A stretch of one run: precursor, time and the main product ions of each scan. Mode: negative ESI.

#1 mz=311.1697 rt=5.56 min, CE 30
#mz;abundance
311.1700;999
98.9562;6
96.9604;6

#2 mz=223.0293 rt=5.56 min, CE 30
#mz;abundance
223.0289;999
195.1400;209
176.1370;45
166.0646;190
161.9992;61
67.9598;45

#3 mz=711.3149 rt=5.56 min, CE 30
#mz;abundance
310.1779;62
309.1753;999
116.9291;31

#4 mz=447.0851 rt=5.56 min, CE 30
#mz;abundance
401.1299;33
270.0363;63
269.0350;999
259.9898;24
141.1326;26
106.0232;22

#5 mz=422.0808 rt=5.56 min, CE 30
#mz;abundance
309.1781;367
166.9849;366
135.9498;330
61.9888;999

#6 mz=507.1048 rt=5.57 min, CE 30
#mz;abundance
462.0975;205
461.0994;999
109.0567;78
81.0734;70

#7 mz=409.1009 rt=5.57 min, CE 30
#mz;abundance
391.2367;790
288.7263;187
180.8906;999
162.0281;206
116.9290;891
100.9342;712
72.0801;188

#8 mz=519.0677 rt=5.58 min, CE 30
#mz;abundance
463.1032;562
459.3838;413
402.8155;413
349.0133;999
348.0118;526
210.1782;399
116.9295;601

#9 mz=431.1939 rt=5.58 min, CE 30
#mz;abundance
431.1951;999
413.1861;175
287.9574;47
287.8290;52
178.9119;232
177.9045;100
162.9178;140
116.9292;70

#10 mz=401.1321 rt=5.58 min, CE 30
#mz;abundance
383.1207;12
287.0459;32
270.0360;77
269.0350;999
251.0245;54
238.9882;12

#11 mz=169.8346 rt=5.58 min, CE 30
#mz;abundance
169.8347;479
134.8663;999
132.8691;300
125.0251;451
71.0127;77
53.9581;86

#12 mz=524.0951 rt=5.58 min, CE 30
#mz;abundance
392.2406;133
391.2370;410
337.3361;97
61.9886;999

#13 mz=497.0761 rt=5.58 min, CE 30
#mz;abundance
462.1013;136
461.0992;999
377.4061;36
126.0840;34
116.9293;66
100.9342;64

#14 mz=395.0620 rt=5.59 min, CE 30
#mz;abundance
356.7117;999
138.4344;811
111.5103;981
88.1469;911

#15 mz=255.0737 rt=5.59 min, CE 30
#mz;abundance
193.6561;999
145.4773;898
75.2304;910
72.0878;999
58.1219;838

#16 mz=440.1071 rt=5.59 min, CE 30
#mz;abundance
393.6689;446
271.0334;601
269.0361;999
116.9391;326
107.8816;375

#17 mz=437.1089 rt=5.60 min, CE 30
#mz;abundance
401.1337;40
355.2509;37
270.0359;44
269.0348;438
121.9635;14
120.9606;999
116.9287;16
80.9656;68
76.9708;22
57.9691;12

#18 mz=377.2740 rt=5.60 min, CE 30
#mz;abundance
366.6093;991
328.4622;999
210.3684;904
62.1415;820
50.9802;804

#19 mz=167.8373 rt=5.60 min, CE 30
#mz;abundance
167.8379;301
156.2629;77
132.8687;999
53.2245;74
51.9423;67

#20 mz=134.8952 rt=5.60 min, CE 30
#mz;abundance
134.8953;999
118.8998;6

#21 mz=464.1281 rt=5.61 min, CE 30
#mz;abundance
419.0522;33
61.9886;999

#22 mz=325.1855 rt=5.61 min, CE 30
#mz;abundance
325.1859;999
111.1645;26
101.5541;31
64.1688;22

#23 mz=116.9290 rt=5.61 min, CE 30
#mz;abundance
116.9291;999
99.9262;20
73.0299;6

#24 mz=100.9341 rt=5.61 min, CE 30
#mz;abundance
100.9341;999
73.0298;20
59.0141;8

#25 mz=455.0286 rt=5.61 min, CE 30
#mz;abundance
409.2462;762
391.2365;999
174.2467;108
167.7691;114
99.1753;100
75.2432;108
52.6604;113

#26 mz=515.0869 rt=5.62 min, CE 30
#mz;abundance
469.2109;25
462.1025;29
461.0997;201
365.0232;12
348.0135;103
347.0123;999
329.0007;14
214.9149;11

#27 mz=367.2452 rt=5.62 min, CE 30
#mz;abundance
72.2298;999
64.1694;790
60.9363;806
58.2151;872
55.6368;890

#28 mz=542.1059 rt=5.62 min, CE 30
#mz;abundance
291.4129;95
262.9385;111
209.2053;91
138.7322;94
112.3262;86
105.1703;98
75.6653;96
70.8029;89
61.9886;999

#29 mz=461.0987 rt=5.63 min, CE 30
#mz;abundance
461.0990;999
406.1573;73
347.0144;198
329.0028;294
310.9905;87
298.9663;64
168.8099;62
99.1088;87

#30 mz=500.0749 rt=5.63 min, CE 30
#mz;abundance
472.0193;999
465.0381;596
455.0150;354
439.0230;895
411.0649;247
310.2073;269
219.1035;262
116.9294;800
102.9774;266

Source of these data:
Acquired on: Thermo Orbitrap Exploris 120
Strain: isolate A40
Treatment: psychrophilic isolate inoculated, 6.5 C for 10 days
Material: sterilized milk culture
Group: psychrophile
Method: negative ion mode
This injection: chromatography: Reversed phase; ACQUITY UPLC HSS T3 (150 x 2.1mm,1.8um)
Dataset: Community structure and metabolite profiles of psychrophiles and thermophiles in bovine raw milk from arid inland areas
